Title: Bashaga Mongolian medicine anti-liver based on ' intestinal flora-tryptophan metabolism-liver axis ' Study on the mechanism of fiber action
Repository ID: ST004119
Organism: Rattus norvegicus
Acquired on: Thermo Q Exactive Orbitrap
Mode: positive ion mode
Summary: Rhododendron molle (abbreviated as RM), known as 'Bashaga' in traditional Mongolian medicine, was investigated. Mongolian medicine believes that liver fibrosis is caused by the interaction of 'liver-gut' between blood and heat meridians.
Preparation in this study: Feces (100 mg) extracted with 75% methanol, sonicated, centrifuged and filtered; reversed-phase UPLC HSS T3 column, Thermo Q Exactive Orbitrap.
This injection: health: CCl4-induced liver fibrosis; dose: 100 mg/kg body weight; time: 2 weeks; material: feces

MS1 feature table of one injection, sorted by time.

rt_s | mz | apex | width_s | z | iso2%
467 | 407.2942 | 3.0e5 | 11 | - | -
467 | 631.3579 | 2.0e5 | 107 | - | -
469 | 383.3306 | 9.2e5 | 15 | - | -
469 | 371.2581 | 6.6e5 | 9 | - | -
469 | 459.3103 | 4.4e5 | 11 | - | -
469 | 197.1535 | 3.7e5 | 17 | - | -
469 | 365.3201 | 2.0e5 | 39 | - | -
469 | 253.2160 | 1.9e5 | 24 | - | -
471 | 257.2109 | 7.6e5 | 7 | - | -
471 | 325.2370 | 5.8e5 | 11 | - | -
471 | 291.1952 | 5.2e5 | 11 | - | -
471 | 309.2057 | 3.2e5 | 11 | - | -
471 | 110.5221 | 3.0e5 | 85 | - | -
471 | 704.4563 | 2.9e5 | 13 | 1 | -
471 | 321.2573 | 1.9e5 | 9 | - | -
473 | 658.3998 | 7.4e5 | 15 | 1 | -
473 | 413.3413 | 5.7e5 | 35 | 1 | -
473 | 300.2534 | 5.0e5 | 9 | - | -
473 | 660.4308 | 4.6e5 | 11 | 1 | -
473 | 189.1273 | 4.3e5 | 35 | - | -
473 | 411.3619 | 4.3e5 | 24 | - | -
473 | 310.2374 | 4.0e5 | 20 | - | -
473 | 339.2892 | 3.3e5 | 15 | - | -
473 | 487.3755 | 2.3e5 | 18 | - | -
475 | 389.3047 | 1.1e6 | 11 | 1 | -
475 | 518.3214 | 1.0e6 | 9 | - | -
475 | 417.3362 | 1.0e6 | 11 | - | -
475 | 616.4045 | 6.5e5 | 13 | 1 | -
475 | 283.2454 | 4.4e5 | 11 | - | -
478 | 349.2347 | 1.2e6 | 11 | 1 | -
478 | 309.2421 | 9.5e5 | 11 | - | -
478 | 501.3552 | 8.0e5 | 28 | - | -
478 | 367.3358 | 7.7e5 | 55 | 1 | -
478 | 344.2794 | 4.4e5 | 9 | - | -
478 | 291.2316 | 4.0e5 | 13 | - | -
478 | 572.3802 | 2.7e5 | 22 | - | -
478 | 327.2527 | 2.2e5 | 13 | - | -
478 | 429.2991 | 2.1e5 | 18 | - | -
480 | 443.1827 | 1.6e6 | 9 | 1 | -
480 | 423.3618 | 1.4e6 | 11 | 1 | -
